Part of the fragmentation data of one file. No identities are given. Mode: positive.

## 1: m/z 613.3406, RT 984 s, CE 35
# Top, over 50%
613.279

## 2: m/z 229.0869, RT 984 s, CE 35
# Top, over 50%
165.089
# Mid, 5 to 20%
142.086,189.010,206.049,211.133
# Low, up to 5%
166.092,211.112

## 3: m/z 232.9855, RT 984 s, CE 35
# Top, over 50%
153.029
# High, 20 to 50%
215.107
# Mid, 5 to 20%
152.071,173.096,186.091,187.112,204.008,205.122,206.998,210.951,211.064,215.143
# Low, up to 5%
154.032,173.132,175.112,187.148,189.090,215.091

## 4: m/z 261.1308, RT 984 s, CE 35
# Top, over 50%
219.898,237.908,243.065,243.101
# High, 20 to 50%
201.054,216.113,239.059,243.138
# Mid, 5 to 20%
201.091,202.086,215.070,215.107,219.065,221.048,243.013,243.115,244.096,257.070

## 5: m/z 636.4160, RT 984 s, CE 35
# Top, over 50%
592.328,592.388
# High, 20 to 50%
309.200,353.228,503.327,547.302,547.356
# Mid, 5 to 20%
221.143,265.171,309.177,327.212,353.200,397.224,397.257,441.286,459.297,485.315,503.279

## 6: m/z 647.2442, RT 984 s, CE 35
# Top, over 50%
471.212
# Mid, 5 to 20%
471.075,472.216,476.957,567.003
# Low, up to 5%
458.947

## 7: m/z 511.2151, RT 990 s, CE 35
# Top, over 50%
334.215,453.187,453.227
# High, 20 to 50%
334.189
# Mid, 5 to 20%
317.164,317.188,318.191,335.099,335.192,335.218,452.236,454.190,454.231
# Low, up to 5%
452.196

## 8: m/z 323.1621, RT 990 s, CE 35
# Top, over 50%
168.105
# High, 20 to 50%
314.166
# Mid, 5 to 20%
150.094,169.109,177.131,183.124,186.116,241.051,263.115,263.133,279.991,280.011,294.903,314.143,314.668,316.140,316.164
# Low, up to 5%
306.063

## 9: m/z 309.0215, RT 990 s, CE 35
# Top, over 50%
267.995,286.005
# High, 20 to 50%
266.026,291.122,304.016
# Mid, 5 to 20%
225.110,249.112,249.148,251.091,265.141,268.998,287.009,290.141,291.021,291.154,309.022
# Low, up to 5%
281.117,291.173

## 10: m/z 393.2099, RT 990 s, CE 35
# Top, over 50%
393.210
# High, 20 to 50%
201.123,217.084,229.118,376.024
# Mid, 5 to 20%
216.138,217.047,218.042,235.108,263.103,302.820,304.039,319.063,320.830,322.253,333.137,364.082,376.186

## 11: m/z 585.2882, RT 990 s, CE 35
# Top, over 50%
526.263,526.313,527.316
# High, 20 to 50%
527.265
# Mid, 5 to 20%
525.260,525.310

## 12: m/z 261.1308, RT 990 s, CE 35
# Top, over 50%
219.898,237.908,243.101
# High, 20 to 50%
186.055,233.106,243.138
# Mid, 5 to 20%
126.022,183.047,201.127,202.086,215.095,215.107,216.113,217.105,217.117,243.014,243.116,255.919
